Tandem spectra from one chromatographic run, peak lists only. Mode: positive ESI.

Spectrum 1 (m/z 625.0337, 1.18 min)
# dominant [> 40 %]
622.028
# intermediate [10–40 %]
540.006; 623.031
# minor [≤ 10 %]
393.968; 413.975; 455.987; 475.994; 477.989; 541.007; 558.015

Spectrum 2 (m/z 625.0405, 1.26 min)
# dominant [> 40 %]
622.028
# intermediate [10–40 %]
540.005; 623.032
# minor [≤ 10 %]
331.954; 393.971; 413.977; 415.971; 455.987; 475.993; 477.990; 541.010; 558.014

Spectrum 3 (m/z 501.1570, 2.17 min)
# dominant [> 40 %]
501.157
# intermediate [10–40 %]
137.060; 241.140; 283.150
# minor [≤ 10 %]
125.054; 138.042; 138.068; 161.008; 186.082; 192.043; 227.121; 251.124; 268.069; 281.136; 283.112; 297.131; 309.176; 499.291

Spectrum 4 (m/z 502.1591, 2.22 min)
# dominant [> 40 %]
502.161
# intermediate [10–40 %]
138.063; 154.067; 185.008; 209.041; 221.069; 229.076; 236.051; 273.065; 275.147; 279.087; 282.143; 283.156; 294.996; 299.143; 317.084; 365.080; 369.117

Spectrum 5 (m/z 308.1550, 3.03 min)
# dominant [> 40 %]
83.068; 95.052; 109.067; 128.996; 133.101; 137.117; 170.093; 183.090; 184.072; 215.028; 217.101; 220.085; 224.082; 236.085; 239.023; 245.093; 263.107; 289.135

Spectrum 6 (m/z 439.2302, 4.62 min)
# dominant [> 40 %]
439.230
# intermediate [10–40 %]
149.097; 171.124; 211.094; 223.132; 251.129; 263.130; 436.269; 437.254
# minor [≤ 10 %]
96.087; 134.103; 145.079; 151.152; 204.107; 228.136; 233.143; 236.146; 376.078

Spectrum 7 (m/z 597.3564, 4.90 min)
# dominant [> 40 %]
597.359
# intermediate [10–40 %]
159.078; 167.108; 171.118; 227.128; 233.113; 303.166; 351.208; 579.341; 595.354
# minor [≤ 10 %]
99.044; 140.048; 153.093; 221.152; 293.207; 323.193; 335.188; 435.273

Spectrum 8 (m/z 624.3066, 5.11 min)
# dominant [> 40 %]
622.029
# intermediate [10–40 %]
540.005
# minor [≤ 10 %]
393.972; 477.987; 558.015; 624.307

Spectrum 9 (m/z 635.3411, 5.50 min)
# dominant [> 40 %]
635.339
# intermediate [10–40 %]
107.087; 125.097; 183.101; 189.114; 201.136; 227.128; 229.139; 249.112; 249.144; 345.203; 359.251; 394.199; 407.239; 409.186; 447.235; 475.232; 633.362

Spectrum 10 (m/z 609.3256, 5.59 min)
# dominant [> 40 %]
609.323
# intermediate [10–40 %]
97.103; 107.088; 171.101; 175.098; 195.101; 213.114; 245.134; 385.245; 421.219; 437.213; 607.348
# minor [≤ 10 %]
109.065; 155.107; 211.094; 227.129; 253.081; 606.367

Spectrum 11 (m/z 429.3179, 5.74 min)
# dominant [> 40 %]
429.318
# intermediate [10–40 %]
137.098; 189.126; 331.218
# minor [≤ 10 %]
93.068; 105.070; 117.024; 148.017; 151.132; 154.102; 162.137; 176.995; 191.106; 195.120; 221.157; 244.180; 287.193; 393.165

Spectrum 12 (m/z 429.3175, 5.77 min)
# dominant [> 40 %]
429.318
# intermediate [10–40 %]
107.087; 279.183; 287.186; 331.212
# minor [≤ 10 %]
116.996; 119.081; 151.113; 155.085; 156.930; 189.128; 206.112; 225.156; 239.136; 259.145; 348.184; 393.164; 412.172

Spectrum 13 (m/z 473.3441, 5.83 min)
# dominant [> 40 %]
473.343
# intermediate [10–40 %]
125.097; 135.121; 287.152
# minor [≤ 10 %]
99.085; 121.063; 123.113; 147.093; 151.113; 153.134; 154.099; 201.111; 221.146; 243.191; 281.190; 319.283; 426.205; 431.211

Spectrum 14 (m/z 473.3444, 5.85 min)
# dominant [> 40 %]
473.344
# intermediate [10–40 %]
159.117; 313.212
# minor [≤ 10 %]
95.054; 119.082; 137.096; 140.843; 145.100; 149.133; 151.071; 201.153; 202.171; 209.142; 225.189; 227.148; 230.120; 233.193; 428.334

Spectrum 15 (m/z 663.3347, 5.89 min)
# dominant [> 40 %]
663.335
# intermediate [10–40 %]
563.404
# minor [≤ 10 %]
109.103; 123.078; 123.118; 163.113; 165.092; 171.104; 184.076; 187.111; 227.131; 249.159; 269.138; 325.289; 543.386; 544.385; 561.397; 562.397

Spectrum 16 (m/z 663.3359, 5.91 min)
# dominant [> 40 %]
663.334
# minor [≤ 10 %]
127.113; 133.099; 163.110; 184.073; 209.126; 213.114; 227.128; 265.101; 281.143; 289.180; 421.266; 439.225; 543.385; 561.399; 562.402; 563.406; 661.381

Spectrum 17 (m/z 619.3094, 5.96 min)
# dominant [> 40 %]
540.007; 619.309
# intermediate [10–40 %]
393.971; 413.979; 415.970; 455.988; 475.993; 477.989; 558.018
# minor [≤ 10 %]
189.112; 227.126; 309.954; 331.954; 351.959; 352.948; 353.958; 397.220; 457.985

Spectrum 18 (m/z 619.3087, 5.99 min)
# dominant [> 40 %]
540.006; 619.310
# intermediate [10–40 %]
393.970; 413.976; 455.987; 475.994; 477.990; 558.015
# minor [≤ 10 %]
227.129; 289.941; 291.944; 311.947; 331.953; 351.963; 415.972; 457.991; 499.358; 541.006

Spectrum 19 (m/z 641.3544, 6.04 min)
# dominant [> 40 %]
561.397
# intermediate [10–40 %]
562.399; 563.405
# minor [≤ 10 %]
109.104; 143.085; 173.116; 227.131; 241.161; 395.243; 407.252; 435.332; 561.326; 595.343; 639.334; 639.386

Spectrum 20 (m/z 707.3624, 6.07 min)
# dominant [> 40 %]
707.361
# minor [≤ 10 %]
123.042; 167.110; 171.102; 177.113; 184.069; 227.123; 291.199; 365.137; 397.226; 533.308; 587.406; 605.420; 606.429; 607.430; 608.435; 705.377; 705.424

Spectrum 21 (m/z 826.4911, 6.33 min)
# dominant [> 40 %]
227.128; 245.138; 313.272
# intermediate [10–40 %]
171.100; 184.078; 189.095; 189.115; 228.131; 246.145; 255.234; 314.276; 395.311; 401.236; 483.365; 484.371; 822.537; 823.440; 823.483

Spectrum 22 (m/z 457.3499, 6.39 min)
# dominant [> 40 %]
457.348
# intermediate [10–40 %]
107.087; 123.118; 199.069; 237.111; 247.203; 251.244
# minor [≤ 10 %]
109.064; 109.101; 119.090; 149.097; 151.152; 175.112; 189.123; 209.151; 247.084; 339.158; 451.200

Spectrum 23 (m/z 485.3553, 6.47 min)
# dominant [> 40 %]
89.060; 111.084; 117.090; 119.083; 124.086; 133.087; 146.097; 159.121; 173.099; 177.113; 189.167; 201.088; 207.137; 221.143; 310.133; 377.226; 391.339; 392.347

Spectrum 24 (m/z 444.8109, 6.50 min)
# dominant [> 40 %]
97.067; 119.083; 133.089; 134.091; 135.114; 149.097; 151.099; 166.129; 175.150; 193.082; 202.973; 204.005; 241.161; 245.148; 314.193; 333.191; 345.202; 419.233

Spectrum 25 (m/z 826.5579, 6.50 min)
# dominant [> 40 %]
823.446; 826.557
# intermediate [10–40 %]
227.128; 427.209; 824.452
# minor [≤ 10 %]
135.080; 159.121; 189.107; 231.137; 235.174; 245.149; 275.167; 319.229; 325.271; 428.211; 559.281; 806.559; 823.544

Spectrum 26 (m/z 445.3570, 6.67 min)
# dominant [> 40 %]
443.334
# minor [≤ 10 %]
151.098

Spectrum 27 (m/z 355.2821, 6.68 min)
# dominant [> 40 %]
355.281
# intermediate [10–40 %]
105.070
# minor [≤ 10 %]
95.087; 109.102; 178.167; 201.091; 230.135; 287.165; 293.212; 294.204

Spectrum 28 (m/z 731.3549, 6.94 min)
# dominant [> 40 %]
377.171
# intermediate [10–40 %]
109.103; 125.100; 133.085; 151.112; 213.108; 227.127; 229.165; 245.145; 255.125; 273.179; 378.178; 415.230; 421.347; 571.346; 633.450; 727.471; 729.417

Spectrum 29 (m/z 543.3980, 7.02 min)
# dominant [> 40 %]
89.061; 102.070; 107.085; 133.088; 143.085; 159.121; 164.100; 172.117; 177.115; 189.163; 191.110; 209.122; 227.129; 283.174; 333.182; 337.275; 425.281; 479.338

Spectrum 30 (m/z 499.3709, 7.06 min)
# dominant [> 40 %]
89.060; 133.086; 141.051; 149.134; 177.113; 499.378
# intermediate [10–40 %]
95.051; 109.103; 119.088; 123.088; 165.089; 185.136; 207.966; 221.136; 353.174; 374.211; 429.280; 458.651

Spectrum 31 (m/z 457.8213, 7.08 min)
# dominant [> 40 %]
89.061; 119.088; 133.087; 177.112; 289.161; 377.216; 421.233
# intermediate [10–40 %]
83.086; 118.994; 128.041; 178.112; 201.125; 218.077; 246.169; 325.271; 332.164; 415.354; 437.233

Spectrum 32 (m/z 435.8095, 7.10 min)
# dominant [> 40 %]
89.061; 133.087; 133.124; 177.113; 199.131; 377.213; 419.223; 427.312
# intermediate [10–40 %]
95.081; 140.075; 162.995; 195.124; 199.100; 221.135; 277.200; 299.078; 331.175; 379.193

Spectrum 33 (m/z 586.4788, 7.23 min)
# dominant [> 40 %]
89.061; 133.087; 177.113
# intermediate [10–40 %]
117.092; 285.280; 371.225; 567.446; 568.447
# minor [≤ 10 %]
85.103; 87.046; 90.065; 134.090; 178.114; 197.227; 221.138; 239.150; 329.304; 584.476

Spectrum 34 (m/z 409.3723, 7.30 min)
# dominant [> 40 %]
89.061; 133.087; 195.123
# intermediate [10–40 %]
85.103; 90.065; 151.096; 177.113; 391.343
# minor [≤ 10 %]
83.087; 97.103; 107.071; 111.114; 134.090; 196.126; 197.227; 241.251; 285.278; 327.075

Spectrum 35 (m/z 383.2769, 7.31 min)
# dominant [> 40 %]
383.278
# intermediate [10–40 %]
87.050; 143.087
# minor [≤ 10 %]
82.075; 107.039; 121.102; 149.141; 224.154; 273.101; 349.221; 381.356

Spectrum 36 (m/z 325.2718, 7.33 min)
# dominant [> 40 %]
325.271
# intermediate [10–40 %]
95.087
# minor [≤ 10 %]
81.070; 97.064; 105.069; 139.118; 226.033; 255.145; 256.221

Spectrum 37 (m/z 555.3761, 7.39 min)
# dominant [> 40 %]
89.060; 133.087; 177.112
# intermediate [10–40 %]
117.092; 144.077; 221.140; 239.149; 283.174; 289.162; 333.189; 349.179; 377.215; 419.223; 421.238; 441.318; 443.296; 481.261; 525.284

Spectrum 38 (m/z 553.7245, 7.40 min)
# dominant [> 40 %]
89.061; 133.086; 177.113; 377.215
# intermediate [10–40 %]
102.069; 117.093; 124.081; 134.089; 221.137; 239.149; 283.175; 333.190; 349.182; 375.199; 421.240; 437.234; 485.342; 525.283

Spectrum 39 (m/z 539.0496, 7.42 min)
# dominant [> 40 %]
89.061; 133.087; 177.112
# intermediate [10–40 %]
117.091; 124.080; 131.072; 195.123; 199.093; 283.177; 289.162; 303.138; 333.187; 377.214; 393.207; 421.244; 481.263; 485.338; 525.284

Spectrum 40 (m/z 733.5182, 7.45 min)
# dominant [> 40 %]
133.087; 177.113
# intermediate [10–40 %]
89.061; 117.093; 221.138; 265.165; 283.176; 333.188; 377.214
# minor [≤ 10 %]
87.045; 97.103; 124.081; 166.090; 178.117; 289.162; 309.189; 313.311; 421.241

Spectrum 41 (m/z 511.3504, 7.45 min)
# dominant [> 40 %]
89.061; 133.087; 177.113; 221.136; 333.190; 377.218
# intermediate [10–40 %]
131.072; 134.091; 144.078; 222.145; 283.177; 289.163; 393.211; 419.225; 421.243; 422.243; 479.242; 481.260

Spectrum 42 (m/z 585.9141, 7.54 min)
# dominant [> 40 %]
584.380
# intermediate [10–40 %]
87.044; 89.061; 133.088; 177.111
# minor [≤ 10 %]
80.049; 90.065; 97.102; 123.089; 125.095; 134.089; 135.115; 202.108; 219.187; 333.185; 569.481; 569.528; 580.747

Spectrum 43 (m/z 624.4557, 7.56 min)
# dominant [> 40 %]
133.087; 177.112; 622.029
# intermediate [10–40 %]
89.061; 221.139; 377.214; 540.005
# minor [≤ 10 %]
87.046; 117.091; 144.078; 283.174; 333.189; 413.285; 421.239; 455.991; 475.991; 477.989; 558.020

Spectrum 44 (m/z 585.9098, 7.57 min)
# dominant [> 40 %]
584.382
# minor [≤ 10 %]
133.086; 177.113; 569.532

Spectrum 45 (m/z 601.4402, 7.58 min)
# dominant [> 40 %]
89.061; 133.087; 177.113
# intermediate [10–40 %]
87.046; 131.072; 134.089; 221.139; 283.176; 333.190; 377.216; 421.243
# minor [≤ 10 %]
102.069; 117.092; 265.166; 289.165; 313.308; 357.334; 471.328

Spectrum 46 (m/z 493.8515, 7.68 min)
# dominant [> 40 %]
89.061; 133.087; 377.213; 481.260
# intermediate [10–40 %]
85.102; 121.104; 177.111; 193.121; 199.092; 221.136; 283.178; 289.163; 333.190; 399.272; 419.220; 435.222; 442.325; 491.333

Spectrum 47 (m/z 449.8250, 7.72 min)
# dominant [> 40 %]
89.062; 133.087; 177.113; 333.190; 437.235
# intermediate [10–40 %]
133.011; 137.119; 199.103; 201.170; 229.043; 239.147; 335.266; 377.217; 399.276; 419.223; 421.245; 422.173; 438.239

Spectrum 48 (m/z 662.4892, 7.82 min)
# dominant [> 40 %]
662.489
# minor [≤ 10 %]
184.074

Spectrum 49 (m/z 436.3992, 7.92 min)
# dominant [> 40 %]
89.061; 133.086; 195.124
# intermediate [10–40 %]
85.104; 111.120; 151.096; 177.113; 419.369
# minor [≤ 10 %]
90.064; 97.099; 107.072; 117.095; 127.147; 134.090; 186.101; 197.123; 225.258; 313.309

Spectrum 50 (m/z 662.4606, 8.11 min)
# dominant [> 40 %]
133.088; 177.112
# intermediate [10–40 %]
87.047; 89.062; 188.102; 203.124; 217.197; 221.138; 239.149; 253.294; 283.174; 289.166; 333.189; 375.198; 377.214; 421.234; 495.263; 659.457

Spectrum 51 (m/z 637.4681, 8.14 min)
# dominant [> 40 %]
89.062; 133.086; 177.114; 329.244; 635.440
# intermediate [10–40 %]
117.094; 131.069; 147.115; 185.138; 221.139; 227.202; 239.152; 283.174; 291.203; 330.248; 449.329; 634.432; 635.339

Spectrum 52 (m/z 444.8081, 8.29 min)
# dominant [> 40 %]
97.062; 100.111; 105.066; 108.091; 133.078; 161.132; 173.081; 183.062; 202.166; 217.193; 231.224; 256.266; 265.074; 269.186; 305.149; 399.244; 444.815
# intermediate [10–40 %]
177.115

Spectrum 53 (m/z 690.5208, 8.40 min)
# dominant [> 40 %]
690.519
# intermediate [10–40 %]
133.086; 171.102; 177.116; 189.112; 227.127; 361.176; 397.219; 415.223; 484.371; 505.355; 653.441; 687.439; 688.441; 688.476
# minor [≤ 10 %]
313.280; 451.329; 475.335

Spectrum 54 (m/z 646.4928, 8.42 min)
# dominant [> 40 %]
646.491
# intermediate [10–40 %]
109.106; 125.097; 167.052; 179.109; 181.135; 227.197; 313.269; 317.176; 374.227; 411.359; 441.341; 643.469; 644.460
# minor [≤ 10 %]
123.039; 149.097; 347.221; 632.417

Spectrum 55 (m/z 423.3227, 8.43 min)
# dominant [> 40 %]
423.324
# intermediate [10–40 %]
137.101; 153.093
# minor [≤ 10 %]
81.070; 110.108; 119.058; 121.074; 131.090; 147.108; 161.135; 173.135; 179.105; 184.890; 213.107; 221.050; 290.082; 333.210; 421.228

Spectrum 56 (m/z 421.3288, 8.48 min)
# dominant [> 40 %]
421.330
# minor [≤ 10 %]
83.098; 119.085; 121.101; 150.028; 153.107; 157.085; 161.132; 163.082; 180.114; 189.166; 190.177; 203.178; 249.146; 279.160; 312.290; 363.241; 412.411

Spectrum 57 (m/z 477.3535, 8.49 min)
# dominant [> 40 %]
477.355
# intermediate [10–40 %]
123.043; 191.120
# minor [≤ 10 %]
85.068; 113.132; 139.080; 149.126; 151.093; 151.152; 161.134; 165.094; 167.199; 179.150; 205.090; 243.086; 273.183; 475.333; 475.439

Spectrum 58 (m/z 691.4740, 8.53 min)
# dominant [> 40 %]
691.476
# intermediate [10–40 %]
505.346; 689.459
# minor [≤ 10 %]
163.076; 209.113; 211.094; 213.111; 225.109; 227.124; 228.130; 433.220; 435.236; 437.215; 491.329; 503.372; 504.367; 506.349; 533.379

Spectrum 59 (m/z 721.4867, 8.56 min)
# dominant [> 40 %]
721.488
# intermediate [10–40 %]
211.092; 718.494; 719.497
# minor [≤ 10 %]
87.043; 93.072; 227.126; 235.180; 249.146; 281.241; 435.238; 437.213; 465.279; 533.374; 534.389; 547.392; 621.406; 719.410

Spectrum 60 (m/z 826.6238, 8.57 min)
# dominant [> 40 %]
227.201
# intermediate [10–40 %]
119.054; 181.084; 209.096; 227.128; 228.205; 245.141; 369.232; 824.580
# minor [≤ 10 %]
123.083; 159.102; 163.079; 177.113; 207.106; 251.132; 347.152; 407.349; 486.282

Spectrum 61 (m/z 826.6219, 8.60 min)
# dominant [> 40 %]
227.200
# intermediate [10–40 %]
199.169; 228.204
# minor [≤ 10 %]
125.096; 133.088; 167.107; 189.114; 223.094; 227.129; 255.231; 271.228; 277.151; 445.307; 494.560; 658.460; 823.478; 823.556; 826.614

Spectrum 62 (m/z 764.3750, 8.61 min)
# dominant [> 40 %]
89.062; 133.087; 207.106; 761.517
# intermediate [10–40 %]
87.045; 119.053; 145.068; 147.049; 163.079; 167.054; 177.113; 231.139; 251.128; 299.063; 309.151; 415.033; 761.476; 762.518

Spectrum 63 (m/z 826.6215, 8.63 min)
# dominant [> 40 %]
227.200
# intermediate [10–40 %]
199.167; 227.127; 228.203; 271.226
# minor [≤ 10 %]
133.085; 151.110; 192.175; 207.100; 243.177; 255.232; 283.268; 369.219; 455.347; 467.375; 823.526; 823.587; 824.573

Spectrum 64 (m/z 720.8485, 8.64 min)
# dominant [> 40 %]
119.054; 133.086; 147.048; 163.080; 207.103; 251.129; 299.066; 717.496; 718.492
# intermediate [10–40 %]
89.059; 167.056; 177.110; 195.124; 301.056; 411.351; 461.243; 533.378; 718.558

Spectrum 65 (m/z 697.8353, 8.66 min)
# dominant [> 40 %]
89.059; 119.056; 121.100; 133.087; 147.049; 163.078; 165.079; 167.053; 177.115; 207.107; 225.042; 227.133; 227.204; 359.222; 411.356; 417.216; 694.496; 695.491

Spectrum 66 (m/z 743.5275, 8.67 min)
# dominant [> 40 %]
743.525
# minor [≤ 10 %]
100.109; 125.061; 149.097; 177.093; 203.144; 209.120; 227.131; 227.205; 228.207; 329.160; 347.218; 351.219; 431.274; 445.252; 447.271; 485.285; 741.527

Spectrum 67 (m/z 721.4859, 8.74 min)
# dominant [> 40 %]
721.485
# intermediate [10–40 %]
239.124; 533.381; 719.480
# minor [≤ 10 %]
189.112; 209.075; 211.095; 217.145; 279.930; 283.260; 465.244; 466.251; 503.344; 505.347; 511.395; 534.385; 675.450; 718.496

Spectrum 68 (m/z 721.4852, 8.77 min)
# dominant [> 40 %]
721.486
# intermediate [10–40 %]
465.244; 505.347; 533.380
# minor [≤ 10 %]
117.095; 125.098; 211.096; 217.145; 227.128; 239.124; 249.109; 297.139; 363.206; 463.267; 506.353; 534.384; 718.496; 719.498

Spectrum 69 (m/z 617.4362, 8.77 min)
# dominant [> 40 %]
617.436
# intermediate [10–40 %]
331.154; 333.169; 363.211; 615.426
# minor [≤ 10 %]
159.078; 167.106; 205.047; 334.168; 335.184; 361.200; 362.193; 411.361; 455.987; 477.987; 540.005; 573.414; 614.449

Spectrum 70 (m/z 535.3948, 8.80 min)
# dominant [> 40 %]
282.278; 535.397
# minor [≤ 10 %]
95.048; 99.050; 121.065; 121.104; 191.067; 279.157; 281.293; 283.282; 299.305; 309.110; 310.305; 351.298; 363.241; 532.316; 533.378; 533.417

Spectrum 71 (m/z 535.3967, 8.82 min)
# dominant [> 40 %]
535.397
# intermediate [10–40 %]
282.277
# minor [≤ 10 %]
97.064; 135.117; 137.138; 199.134; 249.149; 277.176; 278.186; 279.174; 281.294; 283.283; 291.151; 299.305; 353.193; 532.366; 532.433; 533.376

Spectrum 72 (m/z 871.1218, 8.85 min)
# dominant [> 40 %]
115.077; 117.092; 175.133; 215.165; 233.174; 447.288; 505.333; 621.409; 679.446; 737.497
# intermediate [10–40 %]
157.119; 291.220; 295.295; 390.262; 545.370; 796.569; 867.597; 869.574

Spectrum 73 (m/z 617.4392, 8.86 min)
# dominant [> 40 %]
617.438
# intermediate [10–40 %]
333.168; 363.214
# minor [≤ 10 %]
109.102; 145.103; 173.135; 175.149; 183.093; 227.204; 307.186; 313.268; 317.169; 331.149; 364.221; 397.389; 477.990; 615.432; 615.586

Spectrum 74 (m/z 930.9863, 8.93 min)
# dominant [> 40 %]
133.086; 147.048; 163.079; 177.113; 207.104
# intermediate [10–40 %]
89.061; 115.075; 119.054; 145.068; 159.101; 187.116; 233.120; 251.133; 283.177; 295.159; 355.069; 927.647; 930.981

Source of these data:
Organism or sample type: Homo sapiens
Acquired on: maXis
Preparation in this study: Skin sampled with 50% ethanol-soaked cotton swabs, extracted with 100% methanol, internal standards sulfamethizole and sulfachloropyridazine; reverse-phase C18 LC-MS, ESI positive, maXis Impact HD.
This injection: clinical group: transplant recipients, chronic illness; extract: methanol 100%; material: hand skin swab; treatment: immunosuppressant therapy after organ transplant; method: reverse phase C18, ESI positive, maXis Impact HD; time: clinic visit; side: Left
Study: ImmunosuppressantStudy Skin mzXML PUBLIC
